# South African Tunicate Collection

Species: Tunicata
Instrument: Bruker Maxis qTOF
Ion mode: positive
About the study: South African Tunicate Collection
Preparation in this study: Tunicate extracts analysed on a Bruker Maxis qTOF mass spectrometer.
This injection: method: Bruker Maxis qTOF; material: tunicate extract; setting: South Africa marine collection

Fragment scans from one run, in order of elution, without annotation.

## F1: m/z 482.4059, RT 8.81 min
mz[223.0622]=100, mz[259.2022]=92, mz[245.1865]=71, mz[465.3803]=68, mz[225.0437]=67, mz[281.0473]=63, mz[297.0809]=44, mz[299.0626]=44, mz[207.0377]=43, mz[276.1312]=43, mz[225.0686]=42, mz[466.3874]=40, mz[482.4128]=39, mz[275.1637]=39

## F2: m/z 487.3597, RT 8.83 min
mz[487.3613]=100, mz[485.1123]=47, mz[268.2315]=9, mz[249.2309]=9, mz[251.2405]=8, mz[485.1871]=8, mz[275.2009]=7, mz[247.0856]=7, mz[471.3827]=7, mz[264.9378]=7, mz[358.2523]=6, mz[289.2224]=5, mz[195.0831]=5, mz[238.2179]=5

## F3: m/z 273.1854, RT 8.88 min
mz[273.1847]=100, mz[271.1966]=30, mz[202.1003]=25, mz[271.1472]=12, mz[189.0874]=12, mz[230.2190]=11, mz[233.1888]=10, mz[142.0764]=8, mz[155.0866]=7, mz[237.1129]=7, mz[131.0842]=7, mz[185.0983]=7, mz[253.2511]=7, mz[155.1064]=7

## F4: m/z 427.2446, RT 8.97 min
mz[427.2457]=100, mz[211.2065]=10, mz[189.0173]=9, mz[129.1271]=6, mz[392.6637]=6, mz[272.2189]=6, mz[297.2202]=6, mz[195.1031]=5, mz[151.1079]=5, mz[226.1190]=5, mz[240.1360]=5, mz[383.1899]=5, mz[237.2210]=4, mz[301.1495]=4

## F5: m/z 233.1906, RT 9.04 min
mz[233.1877]=100, mz[123.0821]=57, mz[175.1066]=44, mz[133.1010]=34, mz[132.9702]=32, mz[191.9715]=28, mz[147.0814]=27, mz[161.0928]=27, mz[111.0739]=23, mz[135.0795]=21, mz[137.0988]=21, mz[217.1547]=20, mz[179.1065]=19

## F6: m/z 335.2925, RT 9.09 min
mz[333.1675]=100, mz[333.2429]=43, mz[333.2716]=29, mz[293.1611]=19, mz[317.2841]=15, mz[303.3079]=13, mz[321.3111]=12, mz[319.3095]=12, mz[109.1060]=11, mz[170.1990]=11, mz[165.1618]=10, mz[301.1938]=10, mz[142.1286]=9, mz[265.1906]=9

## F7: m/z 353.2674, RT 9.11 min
mz[338.3413]=100, mz[353.2654]=86, mz[321.3152]=29, mz[331.3035]=26, mz[313.2928]=18, mz[296.2913]=10, mz[113.0794]=10, mz[351.2452]=10, mz[339.3540]=10, mz[99.0652]=9, mz[295.2771]=9, mz[351.2816]=9, mz[332.3035]=8, mz[351.1994]=8

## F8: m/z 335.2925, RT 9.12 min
mz[333.1670]=100, mz[333.2408]=39, mz[335.2929]=34, mz[100.0753]=25, mz[333.2767]=19, mz[224.1264]=19, mz[315.2710]=15, mz[291.2659]=15, mz[278.1674]=12, mz[303.2474]=12, mz[186.1958]=12, mz[326.7298]=12, mz[273.2208]=11, mz[165.1107]=10

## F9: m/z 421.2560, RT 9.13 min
mz[421.2564]=100, mz[184.0713]=12, mz[111.1178]=12, mz[173.0231]=10, mz[419.2972]=8, mz[183.1016]=8, mz[276.1842]=8, mz[419.2551]=7, mz[175.1514]=7, mz[301.2446]=6, mz[123.0772]=6, mz[297.2250]=5, mz[360.0902]=5, mz[419.2057]=5

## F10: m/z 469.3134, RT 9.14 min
mz[469.3141]=100, mz[237.2213]=15, mz[259.2059]=8, mz[191.0495]=6, mz[449.2756]=6, mz[223.0966]=6, mz[231.1652]=6, mz[283.1403]=5, mz[262.1276]=4, mz[273.2277]=4, mz[260.2074]=4

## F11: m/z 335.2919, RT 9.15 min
mz[333.1660]=100, mz[333.2807]=45, mz[333.2370]=26, mz[335.2937]=21, mz[293.1761]=11, mz[121.0911]=10, mz[131.0076]=10, mz[202.8543]=10, mz[319.2601]=9, mz[149.0616]=9, mz[296.7253]=9, mz[303.3083]=9, mz[170.1613]=8, mz[166.1210]=8

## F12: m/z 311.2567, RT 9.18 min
mz[311.2551]=100, mz[251.2371]=74, mz[273.2184]=64, mz[237.1142]=55, mz[252.2418]=37, mz[209.1176]=28, mz[255.1217]=23, mz[153.0526]=19, mz[291.2336]=18, mz[293.2851]=13, mz[201.1103]=12, mz[309.1291]=11, mz[135.1185]=10, mz[169.0864]=10

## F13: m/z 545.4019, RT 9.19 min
mz[545.4014]=100, mz[297.2393]=20, mz[267.2291]=14, mz[263.2367]=14, mz[337.1043]=11, mz[307.1699]=9, mz[349.3088]=9, mz[292.2596]=8, mz[531.2729]=8, mz[274.2259]=8, mz[137.0970]=8, mz[109.0645]=8, mz[165.0367]=8, mz[295.1369]=8

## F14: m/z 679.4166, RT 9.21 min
mz[679.4168]=100, mz[184.0763]=10, mz[337.0965]=9, mz[333.1721]=7, mz[421.2590]=5, mz[219.1785]=4, mz[302.1378]=4, mz[401.2354]=4, mz[425.3096]=4, mz[380.2535]=4, mz[227.1353]=4, mz[381.2015]=4, mz[267.1219]=4, mz[349.2768]=4

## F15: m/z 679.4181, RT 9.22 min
mz[679.4177]=100, mz[677.4038]=12, mz[338.1028]=10, mz[337.1081]=10, mz[184.0736]=9, mz[677.4718]=8, mz[496.2858]=6, mz[156.0765]=6, mz[109.0998]=6, mz[677.2507]=6, mz[355.2253]=5, mz[369.2945]=5, mz[388.3099]=5, mz[421.2606]=5

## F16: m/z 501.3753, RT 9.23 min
mz[251.2382]=100, mz[252.2419]=30, mz[501.3748]=11

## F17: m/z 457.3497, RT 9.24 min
mz[457.3484]=100, mz[251.2409]=27, mz[209.1893]=10, mz[454.9145]=8, mz[304.2321]=8, mz[197.2344]=7, mz[223.2378]=7, mz[237.2175]=7, mz[264.0714]=7, mz[178.1702]=6, mz[150.0363]=6, mz[438.8175]=6, mz[285.1702]=6, mz[123.0820]=6

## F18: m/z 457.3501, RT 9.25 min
mz[457.3499]=100, mz[251.2375]=40, mz[209.1912]=15, mz[428.3203]=11, mz[95.0878]=9, mz[406.1179]=7, mz[165.1698]=7, mz[436.3633]=7, mz[98.9842]=7, mz[256.9839]=6, mz[421.6862]=6, mz[455.3564]=5, mz[435.8503]=5

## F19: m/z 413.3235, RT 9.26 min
mz[413.3240]=100, mz[227.1310]=15, mz[172.0595]=13, mz[190.0732]=9, mz[302.2055]=8, mz[404.3368]=7, mz[163.1136]=7, mz[210.1143]=6, mz[188.1196]=6, mz[410.2766]=6, mz[98.9842]=6, mz[153.0568]=6, mz[340.2730]=6, mz[126.0632]=5

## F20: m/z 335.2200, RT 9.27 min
mz[335.2194]=100, mz[333.1680]=44, mz[333.2393]=9, mz[224.0887]=9, mz[333.2790]=6, mz[224.1989]=6, mz[313.2018]=6, mz[211.8808]=5, mz[181.1209]=5, mz[156.0988]=5, mz[274.2245]=5, mz[219.2139]=4, mz[333.3473]=4, mz[168.0317]=3

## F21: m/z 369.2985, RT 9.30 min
mz[369.2985]=100, mz[335.2539]=3, mz[367.2404]=2, mz[86.8791]=2, mz[319.2488]=2, mz[349.7658]=2, mz[334.2363]=2, mz[367.1294]=2, mz[367.1827]=2, mz[227.1371]=1

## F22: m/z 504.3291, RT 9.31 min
mz[251.2366]=100, mz[504.3288]=48, mz[252.2411]=13, mz[249.1092]=7, mz[250.1399]=7, mz[444.3123]=7, mz[181.1204]=7, mz[502.3152]=7, mz[179.0685]=7, mz[251.1281]=5, mz[253.1412]=5, mz[266.2524]=5, mz[332.1785]=5, mz[501.2974]=5

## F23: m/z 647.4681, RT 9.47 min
mz[647.4678]=100, mz[337.1064]=24, mz[333.1653]=16, mz[338.1075]=13, mz[165.0950]=13, mz[149.0585]=11, mz[311.2502]=10, mz[186.1387]=8, mz[223.0923]=8, mz[278.1363]=7, mz[201.1081]=6, mz[312.3061]=6, mz[334.1628]=6, mz[153.0015]=6

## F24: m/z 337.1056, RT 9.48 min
mz[337.1058]=100, mz[335.2599]=12, mz[317.2788]=8, mz[215.1356]=7, mz[249.1402]=5, mz[319.2901]=5, mz[280.2713]=5, mz[140.1042]=5, mz[335.1274]=5, mz[335.1944]=4

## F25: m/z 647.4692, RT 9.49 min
mz[647.4678]=100, mz[337.1069]=19, mz[333.1700]=15, mz[338.1103]=7, mz[562.3922]=7, mz[645.5976]=7, mz[549.4856]=6, mz[644.5303]=6, mz[104.1103]=6, mz[333.2764]=6, mz[641.4001]=5, mz[334.1661]=5, mz[645.4171]=5, mz[223.1293]=4

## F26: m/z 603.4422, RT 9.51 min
mz[603.4446]=100, mz[226.1196]=32, mz[430.2175]=11, mz[542.3389]=11, mz[333.1700]=10, mz[365.2166]=9, mz[373.2185]=9, mz[120.8330]=9, mz[572.8854]=8, mz[219.0975]=8, mz[337.1180]=8, mz[307.0519]=8, mz[307.2561]=8, mz[185.1162]=7

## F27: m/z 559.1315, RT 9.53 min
mz[559.1301]=100, mz[373.0956]=18, mz[223.0647]=17, mz[187.1087]=12, mz[176.1292]=12, mz[356.0861]=11, mz[228.0537]=11, mz[372.1005]=10, mz[295.1805]=10, mz[227.0427]=10, mz[224.0690]=9, mz[556.4628]=9, mz[225.0415]=9, mz[358.0720]=9

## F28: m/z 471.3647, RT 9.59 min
mz[471.3642]=100, mz[469.3003]=9, mz[455.2280]=7, mz[340.7495]=7, mz[232.1665]=6

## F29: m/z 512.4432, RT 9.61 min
mz[512.4385]=100, mz[287.2341]=37, mz[257.2466]=32, mz[143.0776]=31, mz[146.1192]=27, mz[509.4057]=27, mz[510.4202]=26, mz[273.2140]=23, mz[132.1006]=21, mz[285.2160]=21, mz[177.1098]=20, mz[456.3023]=16, mz[493.4200]=16, mz[97.0799]=16

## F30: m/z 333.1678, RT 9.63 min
mz[333.1685]=100, mz[149.0613]=16, mz[331.2654]=14, mz[315.2480]=12, mz[320.7254]=8, mz[331.2144]=8, mz[277.1070]=8, mz[189.1163]=7, mz[141.0920]=7, mz[217.1909]=7, mz[303.2321]=5, mz[240.2716]=5

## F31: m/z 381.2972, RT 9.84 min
mz[381.2976]=100, mz[168.0938]=7, mz[343.2624]=6, mz[267.1301]=6, mz[338.3405]=6, mz[379.3199]=6

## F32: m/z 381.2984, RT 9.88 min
mz[381.2968]=100, mz[184.0757]=9, mz[379.2975]=7, mz[379.2676]=7, mz[338.3634]=6, mz[208.1223]=5, mz[277.8156]=5, mz[171.1159]=5, mz[151.0878]=5, mz[287.1340]=4, mz[338.3364]=3, mz[321.2729]=3

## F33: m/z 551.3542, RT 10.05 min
mz[549.3397]=100, mz[551.3539]=43, mz[155.0816]=20, mz[549.4475]=14, mz[225.0772]=14, mz[185.0833]=14, mz[377.1965]=10, mz[439.2320]=10, mz[548.4456]=9, mz[207.0702]=8, mz[167.0740]=7, mz[180.1037]=7, mz[161.0575]=6, mz[179.0689]=6

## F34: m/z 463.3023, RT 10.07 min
mz[463.3033]=100, mz[461.3015]=10, mz[152.0612]=7, mz[452.4150]=6, mz[457.7181]=6, mz[443.2724]=6

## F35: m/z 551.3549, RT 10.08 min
mz[551.3541]=100, mz[549.3387]=62, mz[549.4434]=27, mz[155.0823]=22, mz[185.0824]=16, mz[207.0630]=15, mz[548.4423]=14, mz[180.1020]=12, mz[139.0733]=11, mz[143.0814]=10, mz[167.0736]=8, mz[225.0723]=8, mz[156.0827]=7, mz[179.0006]=7

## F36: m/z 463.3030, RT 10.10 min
mz[463.3016]=100, mz[351.1814]=4, mz[371.2307]=4, mz[131.0826]=3, mz[461.3065]=3, mz[168.0782]=3, mz[352.1868]=2

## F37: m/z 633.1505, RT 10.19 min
mz[633.1494]=100, mz[372.1054]=18, mz[631.3845]=15, mz[223.0674]=13, mz[373.0973]=12, mz[293.1691]=11, mz[226.1223]=11, mz[266.9997]=10, mz[227.0399]=9, mz[371.0999]=8, mz[448.1293]=8, mz[572.3848]=8, mz[300.0547]=7, mz[361.0267]=7

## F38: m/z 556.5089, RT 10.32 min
mz[556.5042]=100, mz[254.1393]=63, mz[236.1292]=56, mz[553.4729]=41, mz[143.0847]=39, mz[554.3760]=38, mz[554.4869]=37, mz[388.2484]=34, mz[208.1310]=32, mz[500.3737]=25, mz[155.0823]=25, mz[554.8803]=23, mz[252.1180]=22, mz[190.1210]=21

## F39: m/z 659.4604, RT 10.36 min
mz[659.4557]=100, mz[333.1486]=16, mz[657.4374]=14, mz[354.2155]=12, mz[223.1423]=12, mz[417.2745]=11, mz[252.1259]=10, mz[338.1078]=10, mz[269.1581]=9, mz[487.3113]=9, mz[548.3273]=8, mz[547.3261]=8, mz[443.3303]=8, mz[334.1334]=8

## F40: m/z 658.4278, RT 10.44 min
mz[658.4294]=100, mz[292.1580]=23, mz[310.1649]=15, mz[486.2822]=14, mz[426.2599]=13, mz[274.1461]=12, mz[598.4078]=10, mz[599.4111]=10, mz[546.2990]=9, mz[246.1495]=9, mz[256.1370]=7, mz[228.1365]=7, mz[413.2657]=7, mz[538.3871]=6

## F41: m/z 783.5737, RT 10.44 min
mz[393.2980]=100, mz[413.2669]=99, mz[391.2805]=59, mz[414.2697]=41, mz[394.3021]=24, mz[392.2849]=17, mz[184.0730]=13, mz[301.1424]=11, mz[395.3084]=8, mz[415.2722]=7, mz[171.0064]=6, mz[281.1700]=4

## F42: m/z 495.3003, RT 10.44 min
mz[495.3000]=100, mz[233.1151]=8, mz[221.1362]=7, mz[367.7404]=7, mz[109.0769]=7, mz[493.3558]=6, mz[257.2374]=6, mz[413.2630]=6, mz[493.3063]=5

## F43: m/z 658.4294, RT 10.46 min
mz[658.4291]=100, mz[246.1490]=15, mz[228.1394]=11, mz[274.1458]=11, mz[292.1560]=10, mz[486.2837]=10, mz[599.4154]=9, mz[598.4070]=8, mz[426.2543]=7, mz[538.3860]=6, mz[546.3053]=6, mz[293.1631]=5, mz[219.1375]=5, mz[271.1859]=4

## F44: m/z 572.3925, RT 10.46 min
mz[572.3902]=100, mz[202.1215]=17, mz[400.2427]=15, mz[348.1402]=13, mz[248.1282]=12, mz[460.2664]=11, mz[182.1904]=7, mz[288.1185]=6, mz[401.2483]=6, mz[174.1249]=6, mz[165.0557]=5, mz[230.1202]=5, mz[220.1329]=5, mz[180.1013]=5

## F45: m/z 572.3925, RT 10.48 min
mz[572.3917]=100, mz[400.2462]=12, mz[248.1299]=11, mz[202.1210]=9, mz[266.1389]=7, mz[512.3688]=7, mz[460.2728]=6, mz[348.1440]=4, mz[230.1192]=4, mz[288.1229]=4, mz[220.1329]=3, mz[461.2708]=3, mz[401.2498]=3, mz[203.1250]=3

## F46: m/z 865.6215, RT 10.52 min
mz[865.6237]=100, mz[573.3954]=13, mz[572.3928]=12, mz[862.6019]=11, mz[184.0742]=11, mz[414.2719]=9, mz[111.1199]=7, mz[421.2535]=6, mz[863.5420]=6, mz[862.5533]=5, mz[579.3899]=5, mz[861.4624]=5, mz[248.1236]=5, mz[486.3466]=5

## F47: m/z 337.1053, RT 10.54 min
mz[337.1041]=100, mz[319.2979]=8, mz[168.1142]=7, mz[256.2644]=7, mz[335.1810]=6, mz[335.2180]=5, mz[304.3070]=5, mz[318.2950]=5, mz[218.8730]=5

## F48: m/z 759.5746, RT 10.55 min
mz[759.5729]=100, mz[184.0743]=52, mz[486.3555]=19, mz[647.4486]=14, mz[648.4516]=12, mz[487.3586]=10, mz[756.5458]=8, mz[254.0746]=7, mz[517.3077]=7, mz[391.2712]=7, mz[535.3265]=7, mz[536.3152]=7, mz[756.5963]=7, mz[757.4994]=7

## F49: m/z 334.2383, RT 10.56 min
mz[332.3326]=100, mz[149.0556]=45, mz[332.2960]=44, mz[168.9973]=33, mz[276.1048]=28, mz[291.8787]=24, mz[138.1306]=23, mz[164.1078]=19

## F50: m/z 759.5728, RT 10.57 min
mz[759.5731]=100, mz[184.0729]=37, mz[648.4601]=21, mz[647.4539]=21, mz[535.3196]=10, mz[486.3489]=10, mz[536.3224]=7, mz[757.3372]=7, mz[405.1885]=6, mz[277.1021]=6, mz[577.5525]=6, mz[578.5460]=5, mz[323.1184]=5, mz[757.5167]=5

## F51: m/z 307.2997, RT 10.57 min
mz[307.3011]=100, mz[305.2935]=14, mz[305.1604]=13, mz[209.1915]=8, mz[111.0970]=7, mz[280.0850]=6, mz[151.1315]=6, mz[172.1169]=6, mz[212.2333]=5, mz[153.1296]=5, mz[251.2392]=4

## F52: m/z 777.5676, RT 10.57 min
mz[777.5674]=100, mz[184.0750]=46, mz[487.3562]=13, mz[591.5759]=9, mz[774.6097]=7, mz[324.3082]=6, mz[364.2633]=6, mz[775.3401]=6, mz[590.5121]=5, mz[323.2830]=5, mz[503.2399]=5, mz[486.3676]=5, mz[773.5987]=5, mz[775.7384]=4

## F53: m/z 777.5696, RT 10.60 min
mz[777.5679]=100, mz[184.0743]=52, mz[775.6121]=11, mz[774.6300]=10, mz[591.5630]=10, mz[383.2013]=9, mz[774.9285]=9, mz[592.5764]=8, mz[122.1155]=7, mz[295.1367]=7, mz[152.0580]=7, mz[508.3437]=7, mz[157.1243]=7, mz[168.0749]=7

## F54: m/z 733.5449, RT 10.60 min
mz[733.5460]=100, mz[184.0739]=19, mz[253.0726]=18, mz[124.9975]=9, mz[235.0644]=8, mz[495.3325]=8, mz[207.0686]=7, mz[181.0811]=7, mz[393.2903]=7, mz[300.2864]=6, mz[731.5974]=6, mz[271.0819]=6, mz[185.0788]=6, mz[549.5236]=6

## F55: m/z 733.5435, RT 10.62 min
mz[733.5463]=100, mz[184.0725]=26, mz[253.0732]=26, mz[282.2812]=15, mz[383.2096]=13, mz[731.5552]=10, mz[271.0838]=9, mz[729.5756]=9, mz[207.0649]=8, mz[484.8817]=8, mz[572.3825]=8, mz[495.3291]=7, mz[181.0889]=7, mz[204.0853]=6

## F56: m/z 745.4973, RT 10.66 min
mz[184.0724]=100, mz[745.4944]=39, mz[204.0894]=17, mz[563.5375]=15, mz[379.2187]=14, mz[685.4699]=14, mz[413.2655]=12, mz[743.5724]=11, mz[277.1577]=10, mz[439.2475]=9, mz[491.3512]=9, mz[185.0714]=9, mz[446.2811]=8, mz[295.1704]=8

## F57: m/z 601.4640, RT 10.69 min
mz[601.4626]=100, mz[599.4057]=9, mz[599.5868]=9, mz[184.0689]=9, mz[293.1851]=7, mz[179.0046]=7, mz[333.1674]=7, mz[599.5222]=7, mz[240.1144]=6, mz[276.1733]=6, mz[313.1947]=6, mz[171.1683]=6, mz[422.2458]=6, mz[170.1690]=6

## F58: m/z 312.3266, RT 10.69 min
mz[312.3260]=100, mz[237.1123]=18, mz[209.1176]=14, mz[310.2720]=9, mz[271.2657]=8, mz[310.3136]=7, mz[255.1199]=7, mz[238.1175]=6, mz[225.0424]=5, mz[130.1217]=5, mz[111.0475]=4, mz[209.1415]=4

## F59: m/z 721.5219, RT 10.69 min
mz[721.5212]=100, mz[184.0723]=67, mz[719.4690]=20, mz[719.5225]=13, mz[333.1606]=12, mz[162.0584]=10, mz[718.4711]=10, mz[719.5843]=10, mz[718.5710]=9, mz[184.0392]=8, mz[495.2615]=8, mz[524.5537]=8, mz[325.2740]=7, mz[688.5301]=7

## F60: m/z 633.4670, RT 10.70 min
mz[633.4676]=100, mz[631.4002]=9, mz[630.4275]=9, mz[421.2247]=8, mz[260.1079]=8, mz[435.7481]=8, mz[167.1076]=8, mz[177.1204]=7, mz[488.2777]=7, mz[507.3222]=6, mz[631.4570]=6, mz[301.1372]=6, mz[338.1006]=5, mz[519.2927]=5
